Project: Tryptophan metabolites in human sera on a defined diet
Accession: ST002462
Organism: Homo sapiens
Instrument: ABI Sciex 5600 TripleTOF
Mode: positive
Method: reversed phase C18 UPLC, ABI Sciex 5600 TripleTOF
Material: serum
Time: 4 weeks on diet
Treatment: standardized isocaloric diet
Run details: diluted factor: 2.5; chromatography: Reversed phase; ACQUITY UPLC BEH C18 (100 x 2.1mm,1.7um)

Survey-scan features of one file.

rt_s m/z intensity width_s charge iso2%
226 79.005 5.4e1 41 - -
226 85.001 5.4e1 69 - -
228 195.934 6.7e2 28 - -
228 149.038 3.7e2 51 - -
228 177.967 3.5e2 25 - -
228 128.982 2.6e2 64 - -
228 275.920 2.5e2 64 - -
228 157.982 2.4e2 28 - -
228 235.197 2.3e2 16 - -
228 128.080 2.2e2 11 - -
228 156.118 2.2e2 11 - -
228 155.097 2.0e2 53 - -
228 174.131 1.8e2 11 - -
228 138.994 1.7e2 11 - -
228 139.053 1.6e2 18 - -
228 168.084 1.5e2 23 - -
228 163.957 1.5e2 12 - -
228 96.052 1.4e2 25 - -
228 197.104 1.3e2 37 - -
228 135.958 1.3e2 113 - -
228 140.001 1.2e2 46 - -
228 241.912 1.1e2 21 - -
228 115.048 1.1e2 18 - -
228 121.111 1.1e2 9 - -
228 150.142 1.0e2 18 - -
228 104.018 9.9e1 51 - -
228 124.051 8.2e1 21 - -
228 135.938 5.3e1 21 - -
230 181.105 9.4e2 16 - -
230 213.136 8.5e2 9 - -
230 195.123 6.1e2 14 - -
230 163.092 5.8e2 9 - -
230 135.093 5.0e2 14 - -
230 153.107 3.2e2 9 - -
230 126.976 2.8e2 71 - -
230 91.061 2.5e2 14 - -
230 183.119 2.3e2 16 - -
230 93.077 2.0e2 14 - -
230 125.106 1.4e2 28 - -
230 129.066 1.2e2 53 - -
230 107.095 1.2e2 21 - -
230 202.129 1.0e2 85 - -
230 70.996 9.1e1 69 - -
230 116.984 7.9e1 28 - -
230 152.085 7.0e1 25 - -
230 115.062 6.3e1 28 - -
230 75.049 5.8e1 51 - -
230 223.088 5.6e1 46 - -
230 99.956 4.9e1 23 - -
230 77.043 4.4e1 18 - -
230 74.943 4.2e1 25 - -
232 270.923 3.8e2 21 - -
232 369.397 3.1e2 14 - -
232 220.205 2.5e2 18 - -
232 234.009 2.5e2 28 - -
232 130.098 2.3e2 14 - -
232 358.245 2.0e2 30 - -
232 111.054 1.7e2 18 - -
232 84.051 1.6e2 25 - -
232 125.977 1.4e2 28 - -
232 151.054 1.4e2 11 - -
232 172.151 1.1e2 23 - -
232 253.208 1.1e2 28 - -
232 288.933 1.1e2 18 - -
232 103.965 1.1e2 30 - -
232 121.076 1.0e2 21 - -
232 146.948 9.9e1 28 - -
232 188.110 9.6e1 16 - -
232 102.021 8.3e1 14 - -
232 83.945 6.4e1 28 - -
235 231.147 6.4e2 18 - -
235 195.083 6.2e2 11 - -
237 188.089 6.9e2 11 - -
237 156.087 1.5e2 25 - -
237 209.961 1.3e2 23 - -
237 132.078 1.2e2 64 - -
237 313.178 9.6e1 11 - -
237 132.976 7.9e1 30 - -
237 384.343 7.1e1 23 - -
237 146.095 5.5e1 14 - -
239 55.011 2.5e2 69 - -
239 69.998 1.5e2 57 - -
239 195.139 7.9e1 21 - -
239 200.114 5.2e1 16 - -
239 126.104 3.9e1 23 - -
239 138.000 3.7e1 46 - -
242 141.002 2.6e2 25 - -
242 258.915 2.6e2 14 - -
242 238.967 2.1e2 14 - -
242 167.934 2.0e2 16 - -
242 144.995 1.8e2 7 - -
242 172.010 1.3e2 11 - -
242 230.127 1.1e2 21 - -
242 150.091 1.0e2 11 - -
242 105.043 5.2e1 25 - -
242 116.118 4.5e1 18 - -
244 186.078 9.9e2 48 - -
244 136.074 5.6e2 14 - -
244 170.135 3.4e2 9 - -
244 245.126 1.6e2 16 - -
